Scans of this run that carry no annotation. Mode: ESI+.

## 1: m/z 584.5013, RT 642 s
157.0866 49
158.9651 37
217.1111 36
226.9516 100
243.9730 41
310.9218 37
315.1799 61
362.9285 43
383.0554 37
442.3203 36
443.3495 37
446.8968 69
514.8524 37
549.3311 43
567.4579 52
568.4591 62
581.3651 41
582.4004 39

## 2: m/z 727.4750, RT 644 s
109.0885 53
158.9642 53
200.9548 56
203.1837 56
226.9548 89
226.9865 58
243.9415 54
252.8748 84
430.9309 73
524.8298 82
592.8188 89
660.7965 55
685.4389 70
686.4313 71
723.5111 68
724.9962 81
725.5126 100
725.8376 60

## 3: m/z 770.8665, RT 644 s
158.9620 12
205.1283 8
226.9507 100
227.9558 11
252.1549 11
259.1635 8
281.9375 9
351.9548 8
362.9265 27
365.3275 9
441.1644 10
498.9070 12
566.8909 14
634.8777 30
681.7970 10
702.8719 16
735.4974 10
769.1486 10

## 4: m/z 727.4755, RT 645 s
143.0333 30
226.9143 29
226.9493 31
320.8795 42
335.1820 30
377.3046 46
404.3122 34
463.1980 32
472.9181 32
483.7539 31
525.8256 34
685.4346 100
685.4827 47
686.4411 41
723.5071 56
724.5990 32
725.4357 34
725.4778 38

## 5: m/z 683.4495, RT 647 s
129.9901 34
215.0364 40
218.9407 34
242.0611 32
259.1115 31
265.9663 35
266.1506 31
305.2104 37
352.9025 34
363.1617 31
397.3414 32
441.2926 32
495.2692 32
617.5093 100
645.3956 33
680.5144 38
681.4007 53
681.4470 64

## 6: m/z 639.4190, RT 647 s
150.1295 36
226.9481 100
239.1322 37
283.2618 61
311.3064 39
336.9395 42
395.3634 41
441.3213 50
512.8698 45
538.2991 50
572.5042 53
573.5112 43
594.3169 38
595.3593 41
636.4528 42
636.9328 41
637.4970 43
637.5286 40

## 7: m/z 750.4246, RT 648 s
709.3798 100
710.3831 46
711.3812 45
712.3859 22

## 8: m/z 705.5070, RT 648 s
158.9656 58
179.0201 30
199.1702 25
226.9543 100
230.9968 26
281.0223 25
283.2014 27
362.9257 61
390.2492 26
430.9149 77
431.9207 42
486.1067 24
495.2751 35
498.9004 49
538.2907 29
566.8970 24
640.4120 35
701.5245 30

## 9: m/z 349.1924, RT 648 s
129.9902 29
160.1357 56
167.0732 31
207.1363 42
243.1028 40
304.9919 32
315.2795 35
332.2667 34
346.3069 41
347.1294 100
347.1696 24
347.2156 39
347.2566 34

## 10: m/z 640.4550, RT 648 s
112.0513 60
158.9645 89
189.0170 56
226.9518 73
249.1115 51
271.1670 49
283.2616 67
292.9611 48
311.2915 59
441.3351 51
507.1479 77
570.3208 88
573.5118 55
637.4201 100
637.8968 49
638.3967 60
638.4337 63
638.4487 67

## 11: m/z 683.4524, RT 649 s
137.0621 52
203.0671 52
208.9587 43
226.9542 100
235.9158 44
247.1620 51
252.9767 44
255.2350 43
299.2129 49
387.2441 47
430.9160 47
468.8032 49
599.3831 44
613.3477 55
615.3510 44
617.5098 62
618.5093 60
680.6460 47

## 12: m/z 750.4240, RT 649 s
693.3497 4
709.3806 100
710.3831 46
711.3802 66
712.3822 28
713.3858 5
747.5562 4

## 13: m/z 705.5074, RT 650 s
157.1160 15
158.9655 64
226.9517 83
227.1300 15
227.2050 18
320.2344 14
353.2282 18
362.9259 36
430.9121 100
431.9222 20
495.2699 14
498.8897 37
701.5872 17
702.4910 25
702.5234 20
703.3968 17
703.5223 20
703.6172 15

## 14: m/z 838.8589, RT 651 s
132.9879 9
158.9669 12
216.9188 10
226.9529 100
227.9541 14
303.0447 9
362.9265 14
417.3412 9
430.9089 30
442.3210 9
456.8352 10
457.2888 9
498.9001 11
566.8887 17
567.8901 12
634.8677 18
702.8613 42
703.8574 10

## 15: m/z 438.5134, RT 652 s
132.9835 73
135.0034 71
189.0249 79
213.1556 95
214.2605 84
215.9915 70
224.1618 66
242.2879 80
271.1436 73
271.3173 87
273.7085 100
300.9600 73
315.1530 62
316.1594 82
361.1814 62
408.8089 66
435.3813 64
435.4519 79

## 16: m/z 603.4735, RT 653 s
156.0800 74
158.9627 64
264.0513 68
272.2095 86
302.8269 64
317.3245 72
351.2076 74
363.2073 65
388.3054 70
441.3470 83
461.3533 74
463.3171 62
469.9261 100
582.3143 80
586.4991 86
600.4495 80
601.3535 88
601.4601 91

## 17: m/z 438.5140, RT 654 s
193.1560 46
200.1088 52
200.2411 47
232.9844 42
242.2971 54
252.8748 43
315.1568 100
371.1617 48
372.1875 52
373.1564 51
374.0641 53
403.2556 44
420.8404 44
421.2609 44
432.7776 51
435.2931 85
436.2356 64
436.4819 77

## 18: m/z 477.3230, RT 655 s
135.0033 45
149.0206 51
186.8888 49
226.9527 44
243.9375 46
255.2026 56
256.2973 46
439.2883 52
441.2923 76
474.1104 49
474.3069 52
474.4066 44
475.1479 52
475.2534 47
475.3150 100
475.3718 54
475.4039 65
475.8031 51

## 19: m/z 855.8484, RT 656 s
147.1497 6
217.1533 6
227.0062 16
242.9857 9
306.9653 5
315.2310 7
409.0155 6
431.0226 8
440.4124 6
441.4026 100
442.4075 16
443.4166 8
473.0523 7
516.0231 6
583.0071 6
853.7645 9
853.8097 10
853.8858 6

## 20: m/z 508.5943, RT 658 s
133.1507 33
200.1966 36
259.2296 31
265.9701 32
307.0391 36
312.9540 40
365.9777 36
437.4434 46
438.4613 31
439.3477 32
439.5288 32
441.5063 100
449.5113 33
457.5048 32
466.7390 34
470.5548 36
492.7908 39
507.0122 31

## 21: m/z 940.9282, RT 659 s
150.1982 8
173.2076 6
227.0594 22
363.1030 9
431.1214 12
508.8258 12
522.6819 6
522.8486 100
523.8491 31
524.8561 20
555.4473 7
601.5117 10
602.5248 10
603.5175 8
604.5245 7
699.6132 6
737.1340 7
939.0021 22

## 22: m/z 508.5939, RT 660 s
155.1541 24
157.0340 25
177.0157 24
259.2550 28
263.2148 25
281.2768 28
366.3772 24
374.3939 28
437.4569 53
438.4419 35
441.1614 26
441.5110 100
442.5148 54
466.7255 33
505.7666 24
506.1472 30
506.5775 25
506.8040 41

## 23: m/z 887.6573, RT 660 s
80.1060 13
159.0405 9
227.0629 23
245.2282 10
301.3150 11
312.0812 9
328.4062 10
455.5320 100
456.5322 51
457.4984 10
457.5531 10
469.5080 13
471.5179 14
577.5987 10
844.8502 11
873.9340 12
884.9314 12
885.7664 17

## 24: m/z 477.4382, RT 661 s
135.0658 44
149.0937 69
165.1725 42
167.1146 100
175.0274 37
189.2442 47
204.0047 43
265.2919 37
275.2908 39
293.3105 43
321.3680 54
407.4045 58
441.5035 38
453.3081 60
474.5260 38
474.5674 60
475.4629 42
475.8145 39

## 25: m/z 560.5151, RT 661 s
165.0933 41
177.0661 32
201.0648 31
220.0394 41
221.8825 48
227.0564 76
254.7628 31
271.1067 47
311.3224 34
431.3638 34
441.4753 41
510.5945 35
515.5737 34
557.5843 50
557.6426 38
557.7099 100
558.4084 34
558.6371 41

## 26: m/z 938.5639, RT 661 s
227.0614 28
509.8426 14
522.8469 100
523.8506 47
524.8590 13
525.4637 16
538.4883 12
556.4615 13
601.5142 50
602.5234 26
603.5151 26
605.5768 12
629.5236 12
635.1813 12
699.6178 15
703.1961 11
870.9952 11
936.0522 12

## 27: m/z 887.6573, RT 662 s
227.0619 6
261.3037 5
295.0878 5
316.3148 5
347.3438 5
431.1208 6
453.5045 5
455.5312 100
456.5346 30
457.5336 11
466.7611 6
469.5097 5
522.8354 7
528.8379 5
584.1803 6
885.0573 7
885.9393 7
886.0564 7

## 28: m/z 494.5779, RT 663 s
156.1775 6
159.0397 17
159.8903 5
224.2279 6
227.0614 56
295.0761 8
308.9499 5
357.3222 8
363.1017 13
431.1207 7
437.4454 5
455.1880 6
455.5325 100
456.5349 29
490.0513 6
491.5342 7
492.5432 16
492.7818 13

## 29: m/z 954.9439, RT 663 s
227.0619 12
252.9999 5
258.3174 5
262.2636 5
266.0904 5
363.0998 7
393.1428 5
454.4834 5
455.5349 7
492.3715 5
522.8484 100
522.9872 5
523.8502 46
524.8527 10
531.3450 5
541.6340 5
655.6123 7
951.0550 5

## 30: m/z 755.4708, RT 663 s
617.8100 4
618.8079 9
694.6800 5
695.6860 11
696.6820 8
710.7269 34
711.7228 100
711.8206 9
711.8729 4
712.7227 55
713.7292 26

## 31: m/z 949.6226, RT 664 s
159.0493 8
227.0609 24
266.0880 8
278.3443 7
363.0978 7
379.0725 7
402.1278 7
406.1219 7
416.7783 8
422.1138 7
484.4544 8
491.4357 7
504.4525 9
522.8476 100
523.8502 27
551.5589 7
838.0277 8
948.0588 9

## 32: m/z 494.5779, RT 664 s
135.1448 6
159.0443 6
227.0612 25
301.2950 6
304.0338 6
357.3712 5
363.1050 10
412.3736 5
421.4438 6
427.4811 5
455.3406 8
455.4303 5
455.5314 100
456.5362 31
463.4975 5
491.5304 8
492.7917 6
493.0388 6

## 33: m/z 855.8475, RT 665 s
217.0211 9
227.0619 22
243.0427 9
256.1087 8
341.3760 11
431.1183 12
438.7126 59
439.3592 13
439.7198 12
441.5102 100
442.5182 10
448.1145 12
481.0351 10
557.1401 9
560.7680 12
838.9503 8
851.9651 9
853.9685 11

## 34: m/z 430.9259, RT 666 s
125.1250 9
131.1511 11
144.1752 10
149.0974 17
159.0412 34
160.0463 10
184.9812 10
221.2486 10
227.0619 100
228.0658 12
245.0759 8
287.2804 10
302.2939 10
321.0199 9
374.4444 13
414.4613 8
428.4796 14
429.3780 9

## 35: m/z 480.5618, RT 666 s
112.9685 16
149.0964 13
201.1750 13
244.0550 15
275.2941 14
277.2993 13
289.3142 13
308.2715 16
343.2906 18
413.4369 14
416.2948 17
441.3710 13
441.5073 100
442.5146 52
446.4995 14
477.5533 14
477.7490 17
478.5106 29

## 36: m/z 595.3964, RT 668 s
108.0191 29
143.1067 37
162.2063 27
217.2116 29
227.0626 51
227.2510 29
253.0008 27
279.3214 27
295.0777 28
317.3531 29
358.9530 30
363.1018 27
415.9823 30
426.4100 27
525.5377 100
548.5295 28
575.2822 32
593.6304 49

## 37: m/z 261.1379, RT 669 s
215.1957 87
228.9166 100
259.2425 65
259.3103 75

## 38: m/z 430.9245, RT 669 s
92.0248 7
131.0694 6
136.1765 6
144.1636 9
149.1021 14
159.0432 15
167.1227 7
190.1988 8
219.2553 9
227.0614 100
228.0622 6
261.2626 8
295.2356 6
318.0631 7
324.4017 6
416.4537 6
428.4914 7
428.5181 8

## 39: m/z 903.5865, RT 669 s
173.1661 42
227.0647 100
267.1437 54
295.0822 81
363.1040 79
431.1272 54
456.5384 50
460.4479 55
481.7929 49
519.4877 80
520.5005 75
567.1520 44
606.5814 62
624.5913 46
635.1800 58
703.1948 47
771.2229 55
901.9907 49

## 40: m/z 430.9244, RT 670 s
130.0482 5
149.0987 5
159.0415 9
179.1782 6
198.0710 6
207.1557 5
225.0425 6
227.0626 100
228.0635 19
295.0822 8
314.2976 6
319.0327 5
365.4493 5
397.4311 7
415.4553 8
416.4619 6
416.4944 6
429.4091 5

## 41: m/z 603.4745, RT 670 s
134.0988 46
156.1453 46
159.0450 57
167.0918 47
177.1989 64
220.8525 48
266.0923 79
370.0981 48
372.0611 46
381.4249 47
405.4116 50
463.5214 50
535.6991 56
552.8972 45
564.4033 45
600.6287 48
601.6636 100
601.7040 81

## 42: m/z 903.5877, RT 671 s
227.0624 100
271.1106 26
460.4417 46
493.4949 26
519.4883 30
520.5004 53
521.4948 74
578.5634 27
587.5092 33
591.5432 35
606.5788 60
635.1762 29
703.2096 36
729.9286 27
771.2255 56
771.7037 26
885.9662 33
888.9801 31

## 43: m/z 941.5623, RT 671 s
227.0601 41
444.5175 11
499.1445 12
508.8302 28
509.8295 11
522.8503 100
523.8515 43
524.4408 14
526.4844 19
566.5637 14
567.1593 11
601.5214 35
602.5190 21
603.5179 16
673.5948 11
704.2083 12
938.0377 11
938.9973 22

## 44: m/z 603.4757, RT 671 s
145.1664 35
173.1647 100
174.1940 38
198.0829 39
227.0615 35
301.3191 39
357.3222 39
377.3271 36
392.3856 46
402.1320 35
405.1107 35
435.5121 39
443.0119 37
464.5305 44
502.5992 46
600.7482 38
601.6572 74
601.8000 58

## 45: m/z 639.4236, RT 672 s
175.0277 69
201.0595 78
233.0895 65
259.2972 61
309.3805 65
330.3972 68
354.4350 64
357.3242 88
359.3246 96
363.0975 100
371.3326 87
401.4099 66
506.0228 62
507.2054 64
520.8170 71
637.7012 71
637.7460 61
637.8062 82

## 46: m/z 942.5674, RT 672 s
227.0602 15
266.0861 9
349.3778 10
363.0959 14
508.8271 25
509.8322 19
515.5993 13
522.8499 100
523.8531 52
524.8548 13
604.5269 12
630.5469 11
699.6151 16
700.6144 11
839.2460 13
938.9799 10
940.0020 10
941.0149 11

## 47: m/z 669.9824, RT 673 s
99.0915 23
122.1595 26
129.0219 22
199.2066 22
225.2511 22
227.0586 100
259.0469 23
331.0157 25
363.1003 36
431.1150 30
437.4450 20
499.1711 44
538.1796 27
585.0995 23
599.3046 24
616.8643 21
667.3280 20
667.7229 77

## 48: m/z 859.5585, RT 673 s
213.1388 21
227.0657 38
244.0611 22
337.0904 21
402.1434 20
431.1223 31
438.7159 35
439.7206 80
441.5117 100
442.5149 27
455.5341 22
522.8488 27
543.1492 21
584.1547 21
587.5043 27
775.8486 21
856.0309 28
857.9847 27

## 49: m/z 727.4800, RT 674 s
135.1469 32
145.0751 33
225.2392 35
227.0632 53
253.0129 33
349.3648 62
357.3331 35
441.4992 40
475.1813 35
528.1700 33
666.8796 50
678.7116 35
679.5259 35
685.7656 100
686.7704 87
725.8075 59
725.8450 52
725.8659 38

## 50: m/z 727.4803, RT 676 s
91.0250 26
147.1871 23
149.0915 24
168.1506 25
227.0605 50
255.2588 25
292.2981 25
349.3643 28
350.3680 24
373.3708 23
504.4837 23
653.2535 24
685.7603 100
687.6754 24
713.9654 23
723.8107 24
723.8553 28
725.5198 23

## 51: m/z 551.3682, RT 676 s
122.1559 10
144.1442 10
227.7944 9
249.2970 10
307.2538 12
312.0958 11
349.9938 10
385.3251 11
415.9336 9
441.4282 27
481.4998 25
482.4929 10
485.5150 9
497.2458 11
497.5198 100
498.5230 35
506.4928 10
515.5345 11

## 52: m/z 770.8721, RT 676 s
108.1329 17
159.0420 28
227.0606 100
353.7383 19
363.1058 19
364.1071 17
431.1188 41
454.9969 17
499.1408 23
567.1575 24
635.1797 17
702.7727 16
707.9423 16
724.8829 31
725.8892 19
767.8843 18
767.9984 16
768.9374 17

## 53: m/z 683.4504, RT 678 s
209.0478 59
214.2596 65
227.0587 83
230.2314 70
279.0625 80
283.9511 64
325.3920 73
337.0913 59
363.1001 100
415.3988 79
448.1237 93
532.3925 62
535.2205 67
573.3564 64
598.6098 59
620.8467 59
679.7613 63
680.8654 64

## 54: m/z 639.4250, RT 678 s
108.1302 45
159.0537 35
200.9582 30
227.0623 53
286.2834 35
301.2781 35
301.3213 30
331.2738 34
363.3448 33
365.1129 46
371.0255 30
371.3361 35
448.1211 42
569.5887 100
570.5898 44
637.6924 45
637.7343 40
637.8134 49

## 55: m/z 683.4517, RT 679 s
108.0193 43
204.1752 47
243.2946 49
359.3160 42
363.0985 51
385.3848 48
387.4380 62
432.4946 49
446.5177 55
539.5854 42
551.0229 48
613.6463 100
662.9560 52
679.7982 45
680.8085 75
680.8521 47
681.2675 46
681.6746 61

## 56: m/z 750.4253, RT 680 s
227.0581 7
229.2652 5
246.2327 5
448.1319 5
475.1747 7
522.5538 5
657.5115 7
683.7817 6
685.9213 7
693.6792 10
694.6883 8
709.7199 100
710.7248 63
711.7245 59
712.7231 21
713.7196 11
747.1988 7
748.2154 8

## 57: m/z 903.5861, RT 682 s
227.0616 39
455.5297 19
459.4345 23
460.4458 34
492.4861 49
505.4654 28
519.4829 47
520.4937 100
521.4976 44
522.5049 19
547.5325 19
549.5399 21
567.1561 28
606.5718 67
607.5710 23
635.5864 25
771.2179 19
886.9766 25

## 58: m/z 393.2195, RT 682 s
189.1722 55
205.2622 70
227.0607 82
237.2522 53
251.2950 68
274.2636 63
307.0375 63
327.3958 56
352.2816 56
384.2922 52
389.4594 62
390.4538 100
391.3516 66
391.4512 70

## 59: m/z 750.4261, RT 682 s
135.1069 7
178.1979 8
227.0626 13
230.2478 6
321.0171 6
448.1218 8
704.9546 6
709.7181 100
710.6042 6
710.7222 49
711.7196 55
712.7152 26
713.7240 14
720.4852 8
747.2050 13
747.9398 7
748.2095 16
748.8695 7

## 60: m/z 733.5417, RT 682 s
159.0426 39
162.1471 29
191.1482 27
227.0611 80
266.0842 28
329.4047 33
358.4043 27
363.0938 39
389.4084 34
431.1183 100
510.5425 28
522.8567 33
569.5717 35
645.7985 28
729.8132 34
730.8647 46
731.7675 49
731.8529 67

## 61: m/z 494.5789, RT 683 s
133.1500 7
159.0419 12
227.0621 100
363.0980 24
431.1097 11
438.3758 7
452.6964 37
453.7020 11
453.9879 7
455.5282 37
456.5399 21
478.6764 8
488.0503 7
491.5330 9
492.5352 9
492.6028 9
492.7861 8
493.0375 22

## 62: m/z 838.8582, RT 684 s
159.0408 18
227.0613 100
363.1006 23
368.0652 13
380.1018 15
398.4780 12
431.1177 50
499.1439 13
503.4824 58
504.4871 13
521.4992 19
565.5158 100
566.5173 17
567.1626 21
583.5245 18
635.1812 13
703.1851 24
771.8406 18

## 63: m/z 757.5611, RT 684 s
94.1092 26
150.8773 24
227.0578 59
271.2299 21
311.3280 21
328.3292 22
363.1007 21
375.3827 25
432.5200 28
490.1234 22
557.1460 24
584.1727 22
694.2108 22
713.7281 27
755.1284 22
755.3268 22
755.8167 100
755.9623 38

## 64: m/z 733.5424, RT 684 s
108.1302 82
150.1936 61
167.1524 69
182.1758 76
245.2148 61
248.2252 58
259.2872 69
263.2299 71
284.2878 79
289.3368 60
298.2917 60
431.1292 100
432.1142 61
645.6216 79
661.7928 60
729.8859 69
731.7607 92
731.8523 69

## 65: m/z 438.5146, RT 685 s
144.1448 74
149.0696 86
165.0556 64
199.1327 60
233.0244 62
290.7283 81
305.2025 79
315.2299 72
315.2688 67
324.9851 67
329.2465 86
369.9420 60
371.2528 90
379.2936 79
393.3583 71
435.2890 71
436.0575 62
438.5127 100

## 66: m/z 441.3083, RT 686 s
144.0818 4
158.9640 5
165.1314 5
192.0733 4
242.2868 4
256.1059 5
275.1095 4
288.9316 4
315.1525 8
371.1584 9
399.2553 6
438.2384 7
438.2833 4
438.5041 100
439.2391 14
439.2861 4
439.5070 67

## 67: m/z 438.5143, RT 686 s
167.0366 57
172.1150 63
174.9353 34
217.0980 34
229.0164 33
240.2685 36
242.2930 40
243.9466 41
244.0709 43
284.3032 34
287.0778 33
296.8384 32
300.9721 100
337.1362 43
371.1607 26
435.2519 44
435.2851 29

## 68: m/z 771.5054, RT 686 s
217.1097 15
226.9521 100
228.2042 15
259.1335 17
265.9548 14
281.0523 15
362.9289 54
381.3102 14
394.2325 16
415.2785 15
430.9075 27
443.2963 14
493.5871 15
498.8968 33
566.8878 44
634.8788 44
738.5541 17
769.5098 26

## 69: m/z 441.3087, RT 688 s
149.0195 9
219.0341 8
223.0247 7
234.8952 7
235.0050 9
244.0179 7
257.2406 6
276.1063 7
283.1802 6
285.1961 11
299.1602 8
300.1694 6
371.1574 10
399.2563 8
422.4331 10
438.2462 13
438.5015 100
439.5063 64

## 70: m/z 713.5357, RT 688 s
158.9626 48
171.1374 30
205.0588 28
226.9611 42
227.2012 25
259.0468 28
294.9375 33
321.1704 28
336.1977 31
354.2523 27
389.2303 29
476.3258 28
575.1186 38
643.5234 33
644.5616 30
647.5139 27
711.4296 100
711.5739 45

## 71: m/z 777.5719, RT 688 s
48.9605 59
122.1006 51
128.0619 55
203.0663 54
219.1726 56
226.9542 100
228.9621 58
256.9694 50
257.2406 47
267.1605 48
269.9582 54
319.2762 47
426.2121 58
503.0923 50
590.4123 51
743.1978 57
773.5908 58
774.4939 62

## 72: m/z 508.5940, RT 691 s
255.2823 45
256.2998 43
257.3012 100
263.2501 46
298.3114 45
301.8928 43
407.2414 44
421.2286 87
437.2184 44
441.2551 48
441.3020 97
469.0051 61
469.3271 56
471.1049 57
495.4066 50
506.4183 43
506.4508 64
506.5699 58

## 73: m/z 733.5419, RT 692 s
226.9537 89
227.2020 86
729.5695 100

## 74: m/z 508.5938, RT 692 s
132.9973 54
226.9544 49
256.3021 41
270.3152 38
337.1332 38
373.7181 43
419.2137 39
439.2970 43
441.3318 100
442.3090 39
468.9965 41
469.3283 47
481.5412 42
491.3229 37
499.3605 38
505.5422 77
506.2962 38
506.5529 73

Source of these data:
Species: Cyanobacteria
Instrument: maXis
Study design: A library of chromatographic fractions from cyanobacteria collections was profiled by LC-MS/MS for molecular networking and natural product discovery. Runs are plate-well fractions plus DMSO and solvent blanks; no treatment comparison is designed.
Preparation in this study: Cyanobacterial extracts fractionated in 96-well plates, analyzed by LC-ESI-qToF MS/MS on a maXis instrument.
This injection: method: LC-ESI-qToF MS/MS, maXis
Study: Cyanobacteria
